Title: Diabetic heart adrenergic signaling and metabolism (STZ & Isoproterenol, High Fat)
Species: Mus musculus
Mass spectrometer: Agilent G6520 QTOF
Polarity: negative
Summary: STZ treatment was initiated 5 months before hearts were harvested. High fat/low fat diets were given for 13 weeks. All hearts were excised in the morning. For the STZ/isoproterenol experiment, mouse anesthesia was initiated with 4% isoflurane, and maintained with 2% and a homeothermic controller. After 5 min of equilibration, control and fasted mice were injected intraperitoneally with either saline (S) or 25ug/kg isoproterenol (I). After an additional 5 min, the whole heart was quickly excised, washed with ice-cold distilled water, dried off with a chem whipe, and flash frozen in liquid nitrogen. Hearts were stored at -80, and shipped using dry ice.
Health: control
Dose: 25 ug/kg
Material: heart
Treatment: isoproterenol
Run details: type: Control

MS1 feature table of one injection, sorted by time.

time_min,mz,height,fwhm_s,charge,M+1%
19.40,78.953,2.5e3,14,-,-
19.40,290.927,2.3e3,6,-,-
19.40,351.038,2.2e3,8,1,21
19.40,214.953,1.0e3,8,-,-
19.40,334.932,9.3e2,12,-,-
19.41,386.911,2.9e3,9,-,-
19.41,437.039,2.0e3,8,-,-
19.41,807.093,1.9e3,12,-,-
19.41,391.553,1.9e3,14,-,-
19.41,529.081,1.1e3,7,-,-
19.43,404.919,3.1e3,11,1,18
19.43,822.072,1.8e3,15,-,-
19.43,452.995,1.3e3,9,-,-
19.43,173.946,1.1e3,48,-,-
19.43,464.886,1.1e3,9,-,-
19.43,116.948,9.0e2,17,-,-
19.45,431.016,3.6e3,10,-,-
19.45,312.892,9.7e2,35,-,-
19.45,264.025,8.7e2,7,-,-
19.46,321.032,1.4e3,7,-,-
19.46,272.868,1.3e3,38,-,-
19.48,289.018,2.9e3,10,-,-
19.48,129.012,1.7e3,8,-,-
19.48,414.957,1.3e3,14,-,-
19.48,525.049,1.1e3,9,-,-
19.50,198.987,2.6e3,12,-,-
19.50,519.028,2.3e3,8,-,-
19.50,318.965,1.1e3,8,-,-
19.50,160.952,8.6e2,12,-,-
19.50,510.999,8.4e2,7,-,-
19.51,489.019,3.3e3,7,-,-
19.51,316.964,2.3e3,13,-,-
19.51,286.950,2.1e3,6,-,-
19.51,111.000,1.8e3,6,-,-
19.51,364.881,8.2e2,7,-,-
19.53,208.922,3.2e3,7,1,13
19.53,233.910,2.1e3,12,-,-
19.53,234.908,2.0e3,12,-,-
19.53,481.025,1.8e3,11,-,-
19.53,336.979,1.2e3,14,-,-
19.53,168.979,1.2e3,15,-,-
19.55,318.077,8.1e2,9,-,-
19.56,134.038,2.7e3,10,-,-
19.56,196.893,1.1e3,11,-,-
19.58,206.055,2.4e3,9,-,-
19.58,194.895,2.4e3,32,-,-
19.58,266.075,1.0e3,9,-,-
19.60,110.978,1.8e3,5,-,-
19.60,188.949,1.6e3,6,-,-
19.60,552.073,9.8e2,7,-,-
19.60,564.025,9.5e2,10,1,51
19.60,275.009,8.7e2,10,-,-
19.60,156.932,8.3e2,15,-,-
19.60,641.127,8.3e2,12,-,-
19.60,378.951,8.0e2,7,-,-
19.61,686.072,4.1e3,11,1,33
19.61,702.044,2.0e3,11,1,26
19.61,435.045,1.9e3,12,-,-
19.61,513.022,1.8e3,22,1,24
19.61,116.951,1.0e3,9,-,-
19.61,216.897,8.1e2,5,-,-
19.63,118.933,4.0e3,8,-,-
19.63,252.901,3.2e3,6,-,-
19.63,324.929,3.0e3,11,-,-
19.63,134.905,1.7e3,7,-,-
19.63,359.072,1.5e3,23,-,-
19.65,331.538,8.9e2,7,-,-
19.66,731.062,1.8e3,8,1,39
19.66,420.976,1.7e3,6,-,-
19.66,382.969,1.1e3,9,-,-
19.66,747.035,9.8e2,7,-,-
19.68,478.961,3.3e3,7,1,21
19.68,358.074,2.6e3,41,-,-
19.68,400.986,2.2e3,9,1,19
19.68,344.994,2.0e3,11,-,-
19.68,236.010,1.5e3,10,-,-
19.70,272.074,4.2e3,14,-,-
19.70,935.144,1.7e3,7,1,36
19.70,382.975,1.4e3,8,-,-
19.70,203.037,8.5e2,6,-,-
19.70,360.969,8.5e2,6,-,-
19.71,655.080,4.0e3,10,1,29
19.71,230.009,2.8e3,15,-,-
19.71,338.033,1.2e3,12,-,-
19.71,380.968,1.1e3,12,-,-
19.71,677.062,8.8e2,12,-,-
19.73,671.054,3.4e3,12,1,28
19.73,386.012,2.2e3,16,-,-
19.73,247.033,2.0e3,16,-,-
19.73,354.026,1.6e3,15,-,-
19.73,348.900,1.0e3,12,-,-
19.73,661.099,8.7e2,13,-,-
19.75,258.907,3.2e3,54,1,21
19.75,366.908,3.1e3,12,1,19
19.75,504.053,1.1e3,11,1,46
19.75,693.034,9.7e2,9,1,42
19.75,116.951,8.4e2,24,-,-
19.76,198.942,3.2e3,17,-,-
19.76,270.924,1.5e3,11,-,-
19.76,143.036,1.0e3,13,-,-
19.76,365.912,8.9e2,7,-,-
19.76,444.879,8.1e2,7,-,-
19.78,257.911,1.1e3,23,-,-
19.78,444.886,1.0e3,8,-,-
19.80,171.055,1.8e3,5,-,-
19.80,234.909,1.8e3,10,-,-
19.80,210.920,1.8e3,10,-,-
19.80,292.876,1.5e3,26,1,25
19.80,214.902,1.1e3,26,-,-
19.81,286.896,3.8e3,12,-,-
19.81,336.882,1.6e3,36,-,-
19.81,310.885,1.0e3,11,-,-
19.83,194.898,1.8e3,11,-,-
19.83,643.088,1.7e3,8,1,36
19.85,455.076,3.0e3,9,-,-
19.85,958.162,2.2e3,8,1,35
19.86,138.931,1.0e3,30,-,-
19.88,265.065,8.9e2,6,-,-
19.90,138.968,1.5e3,10,-,-
19.93,444.000,2.8e3,7,-,-
19.93,580.965,2.0e3,18,-,-
19.93,404.997,1.8e3,21,-,-
19.93,305.046,1.1e3,8,-,-
19.94,516.029,3.1e3,19,-,-
19.94,704.122,2.4e3,19,-,-
19.94,387.996,1.1e3,16,-,-
19.94,449.010,1.0e3,6,-,-
19.94,451.011,1.0e3,23,-,-
19.94,200.977,8.9e2,5,-,-
19.96,407.002,2.7e3,20,-,-
19.96,653.112,2.1e3,19,1,31
19.96,421.964,2.0e3,20,-,-
19.96,770.060,1.3e3,14,-,-
19.96,581.956,1.2e3,20,1,26
19.96,441.949,1.1e3,21,-,-
19.96,251.113,1.1e3,10,-,-
19.96,793.042,9.3e2,15,1,56
19.98,423.008,2.7e3,14,-,-
19.98,707.105,9.2e2,14,-,-
19.99,527.983,1.6e3,20,-,-
19.99,639.927,1.4e3,21,-,-
19.99,301.950,1.3e3,15,-,-
19.99,1085.104,1.2e3,15,-,-
19.99,791.000,1.2e3,15,-,-
19.99,730.089,1.2e3,16,-,-
19.99,107.029,1.1e3,18,-,-
19.99,789.005,1.1e3,12,-,-
19.99,517.019,8.7e2,19,-,-
20.01,732.047,3.2e3,18,-,-
20.01,426.003,2.8e3,15,-,-
20.01,150.970,2.5e3,21,-,-
20.01,192.978,2.2e3,19,-,-
20.01,775.024,1.5e3,17,-,-
20.01,408.002,1.1e3,20,-,-
20.01,540.091,1.1e3,18,-,-
20.01,259.009,8.6e2,17,-,-
20.01,606.059,8.4e2,14,-,-
20.01,705.125,8.3e2,19,-,-
20.03,737.052,2.9e3,17,1,34
20.03,390.002,1.9e3,21,-,-
20.03,657.936,1.1e3,20,-,-
20.03,709.115,1.0e3,15,-,-
20.03,467.025,9.4e2,8,-,-
20.04,428.030,3.9e3,21,-,-
20.04,1078.096,2.8e3,17,1,46
20.04,701.076,2.5e3,20,-,-
20.04,509.974,2.1e3,20,-,-
20.04,1041.143,2.0e3,17,-,-
20.04,735.046,1.2e3,19,-,-
20.04,483.974,1.2e3,19,1,28
20.06,444.005,3.7e3,8,-,-
20.06,1101.079,9.1e2,16,-,-
20.08,773.028,1.6e3,17,-,-
20.08,449.011,1.4e3,10,-,-
20.08,587.949,9.8e2,14,-,-
20.08,1086.075,8.2e2,11,-,-
20.09,717.054,3.4e3,18,-,-
20.09,1063.125,2.9e3,16,-,-
20.09,360.055,1.9e3,20,-,-
20.11,1084.104,2.3e3,16,-,-
20.11,1100.078,2.0e3,16,-,-
20.11,1064.112,1.6e3,17,-,-
20.11,733.046,1.4e3,20,-,-
20.11,795.008,1.3e3,18,1,35
20.13,432.001,1.5e3,22,-,-
20.13,135.039,1.1e3,19,-,-
20.13,718.047,1.1e3,18,1,39
20.14,372.034,1.9e3,23,-,-
20.14,588.048,1.8e3,15,-,-
20.16,604.042,2.6e3,9,1,25
20.16,426.008,2.3e3,5,-,-
20.16,349.045,2.2e3,20,-,-
20.16,835.022,1.8e3,6,-,-
20.16,576.047,1.7e3,19,-,-
20.16,358.073,9.4e2,4,-,-
20.18,813.043,2.8e3,6,1,35
20.18,459.978,2.3e3,12,1,21
20.18,291.068,1.5e3,16,-,-
20.18,545.930,1.2e3,7,1,28
20.18,836.991,1.0e3,6,-,-
20.18,850.996,9.9e2,7,-,-
20.18,525.945,8.7e2,6,-,-
20.18,815.020,8.4e2,5,-,-
20.19,485.968,2.8e3,6,-,-
20.19,585.947,1.7e3,6,-,-
20.19,601.920,1.4e3,6,-,-
20.19,565.938,1.4e3,12,-,-
20.19,699.894,1.0e3,7,-,-
20.19,235.900,1.0e3,4,-,-
20.21,459.031,1.3e3,8,-,-
20.21,603.935,1.1e3,104,-,-
20.21,583.942,1.1e3,7,-,-
20.23,114.925,1.5e3,14,-,-
20.23,165.008,1.3e3,12,-,-
20.23,683.915,9.8e2,9,-,-
20.23,685.882,9.3e2,6,-,-
20.26,96.962,3.1e3,40,-,-
20.26,121.021,1.9e3,10,-,-
20.26,316.864,1.0e3,7,-,-
20.29,1033.899,1.5e3,9,1,25
20.29,318.858,1.2e3,41,-,-
20.31,454.808,1.2e3,11,-,-
20.31,256.894,1.0e3,15,-,-
20.33,360.858,1.2e3,33,-,-
20.33,134.912,9.3e2,10,-,-
20.34,118.943,2.8e3,49,-,-
20.34,436.801,2.4e3,16,-,-
20.34,178.875,1.8e3,44,-,-
20.34,260.895,1.2e3,14,-,-
20.34,396.831,1.1e3,11,-,-
20.34,280.894,1.0e3,42,-,-
20.34,472.797,8.1e2,18,-,-
20.36,356.837,3.0e3,25,-,-
20.36,330.869,2.6e3,37,-,-
20.36,158.920,1.6e3,32,-,-
20.36,316.859,1.4e3,5,-,-
20.36,175.936,9.5e2,50,-,-
20.36,456.820,8.0e2,16,-,-
20.38,434.820,1.9e3,12,-,-
20.38,358.866,1.2e3,21,-,-
20.38,200.931,1.1e3,6,-,-
20.38,677.994,8.1e2,31,-,-
20.39,237.890,1.0e3,16,-,-
20.39,828.958,9.5e2,13,-,-
20.39,291.013,9.4e2,20,-,-
20.39,496.773,8.1e2,13,-,-
20.41,1017.931,2.0e3,33,-,-
20.41,276.878,1.4e3,15,-,-
20.43,376.823,1.4e3,41,-,-
20.43,412.847,1.0e3,15,-,-
20.43,235.901,8.6e2,14,-,-
20.44,450.815,1.7e3,36,-,-
20.44,258.896,9.8e2,6,-,-
20.44,514.756,9.3e2,15,-,-
20.46,394.827,2.3e3,31,-,-
20.46,505.238,1.2e3,52,-,-
20.48,336.873,3.3e3,61,-,-
20.48,178.955,9.1e2,28,-,-
20.49,454.803,1.3e3,26,-,-
20.49,452.799,1.0e3,46,-,-
20.51,214.879,1.8e3,30,-,-
20.51,531.250,1.0e3,52,1,41
20.53,352.842,1.9e3,31,-,-
20.53,291.069,1.1e3,6,-,-
20.53,262.887,9.0e2,21,-,-
20.54,693.953,9.2e2,50,-,-
20.54,514.760,9.1e2,33,-,-
20.54,237.891,8.8e2,7,-,-
20.56,297.855,9.9e2,45,-,-
20.56,414.822,9.3e2,16,-,-
20.57,238.889,1.1e3,44,-,-
20.57,196.902,1.0e3,11,-,-
20.57,412.841,8.9e2,16,-,-
20.61,232.897,3.8e3,12,-,-
20.61,316.861,1.6e3,29,-,-
20.61,276.875,1.4e3,38,-,-
20.61,396.835,1.2e3,28,-,-
20.61,220.887,1.1e3,46,-,-
20.61,274.864,1.0e3,7,-,-
20.61,280.898,9.9e2,8,-,-
20.62,340.860,1.2e3,42,-,-
20.64,428.831,9.0e2,33,-,-
20.66,374.829,4.2e3,42,1,20
20.66,278.847,8.9e2,30,-,-
20.66,237.889,8.4e2,17,-,-
20.66,138.925,8.2e2,18,-,-
20.67,156.925,2.7e3,50,-,-
20.67,200.933,1.1e3,52,-,-
20.69,229.001,1.6e3,13,-,-
20.69,134.914,1.0e3,12,-,-
20.71,392.841,1.5e3,41,-,-
20.71,298.856,1.2e3,24,-,-
20.71,347.034,1.2e3,11,-,-
20.71,256.888,8.5e2,13,-,-
20.72,356.829,2.7e3,17,-,-
20.72,434.803,2.5e3,29,-,-
20.72,450.813,1.5e3,20,-,-
20.74,315.868,9.8e2,18,-,-
20.74,292.870,8.7e2,7,-,-
20.76,260.897,1.1e3,23,-,-
20.77,232.903,3.6e3,6,-,-
20.77,152.918,1.4e3,32,-,-
20.79,476.804,1.3e3,47,-,-
20.79,116.949,9.0e2,23,-,-
20.81,433.278,1.7e3,10,1,30
20.82,274.867,1.3e3,33,-,-
20.84,334.857,1.8e3,8,-,-
20.84,178.953,1.1e3,23,-,-
20.84,347.039,1.0e3,7,-,-
20.86,338.869,1.9e3,56,-,-
20.86,291.068,1.6e3,17,-,-
20.86,201.013,8.1e2,33,-,-
20.87,390.850,2.9e3,25,-,-
20.87,330.880,2.2e3,18,1,23
20.87,313.876,2.0e3,22,-,-
20.87,398.836,1.2e3,31,-,-
20.89,372.839,3.8e3,29,1,25
20.89,432.804,1.8e3,28,-,-
20.92,235.900,1.7e3,30,-,-
20.92,354.833,1.5e3,33,-,-
20.92,260.900,9.9e2,15,-,-
20.92,256.887,8.2e2,10,-,-
20.92,278.902,8.0e2,34,-,-
20.94,158.928,1.1e3,17,-,-
20.94,391.850,8.1e2,16,-,-
20.96,262.991,3.2e3,40,-,-
20.96,295.865,1.1e3,29,-,-
20.96,116.940,1.1e3,20,-,-
20.96,138.929,8.6e2,14,-,-
20.96,260.993,8.3e2,11,-,-
20.99,357.072,1.8e3,25,-,-
20.99,350.843,1.2e3,23,-,-
21.01,214.898,1.1e3,5,-,-
21.02,828.960,9.9e2,55,-,-
21.04,292.873,1.9e3,22,-,-
21.06,273.868,8.4e2,24,-,-
21.07,347.038,1.0e3,10,-,-
21.11,123.999,1.3e3,20,-,-
21.11,347.043,1.0e3,19,-,-
21.12,338.875,1.1e3,10,-,-
21.14,210.918,1.6e3,13,-,-
21.14,350.845,9.2e2,32,-,-
21.16,407.261,1.9e3,88,1,28
21.16,332.843,9.1e2,9,-,-
21.17,214.902,2.3e3,26,-,-
21.19,155.937,8.7e2,22,-,-
21.24,116.945,1.4e3,15,-,-
21.24,983.963,1.2e3,107,-,-
21.25,228.998,1.4e3,10,-,-
21.25,176.886,1.2e3,20,-,-
21.25,138.931,1.0e3,29,-,-
21.25,112.929,9.5e2,18,-,-
21.25,216.904,8.8e2,12,-,-
21.27,210.919,2.2e3,27,-,-
21.27,449.267,9.6e2,45,-,-
21.29,234.908,4.0e3,18,-,-
21.29,487.261,1.3e3,72,-,-
21.30,292.876,3.6e3,26,-,-
21.30,396.846,1.4e3,34,-,-
21.32,176.890,1.3e3,14,-,-
21.34,338.879,1.0e3,15,-,-
21.35,580.021,1.3e3,46,-,-
21.35,370.852,8.1e2,26,-,-
21.37,366.871,1.1e3,8,-,-
21.37,476.075,9.6e2,5,-,-
21.37,268.885,8.3e2,20,-,-
21.39,337.881,9.7e2,39,-,-
21.39,311.891,8.4e2,27,-,-
21.40,233.911,3.8e3,27,-,-
21.40,364.872,1.8e3,25,-,-
21.40,461.252,1.5e3,47,-,-
21.42,310.886,2.0e3,24,-,-
21.42,293.875,1.1e3,24,-,-
21.42,434.276,8.5e2,21,-,-
21.44,358.108,1.7e3,9,-,-
21.44,156.934,1.2e3,40,-,-
21.45,136.928,3.0e3,62,-,-
21.45,261.058,2.0e3,11,-,-
21.49,247.043,3.4e3,8,-,-
21.49,399.989,1.8e3,6,-,-
21.49,419.990,1.6e3,8,-,-
21.50,229.027,2.5e3,6,-,-
21.50,440.006,1.6e3,9,-,-
21.50,725.077,1.1e3,5,-,-
21.50,828.958,1.0e3,19,-,-
21.50,421.983,9.8e2,11,-,-
21.52,281.231,1.1e3,9,-,-
21.52,748.020,9.2e2,6,-,-
21.54,732.050,2.2e3,7,-,-
21.54,581.944,1.1e3,11,-,-
21.55,580.948,3.0e3,8,-,-
21.55,150.970,1.1e3,16,-,-
21.57,562.936,2.3e3,9,1,27
21.57,747.295,1.0e3,8,1,46
21.57,138.970,9.1e2,25,-,-
21.59,733.015,3.1e3,12,1,34
21.59,426.973,2.0e3,7,1,24
21.59,420.952,1.3e3,15,-,-
21.59,386.982,1.2e3,17,-,-
21.59,267.058,1.2e3,15,-,-
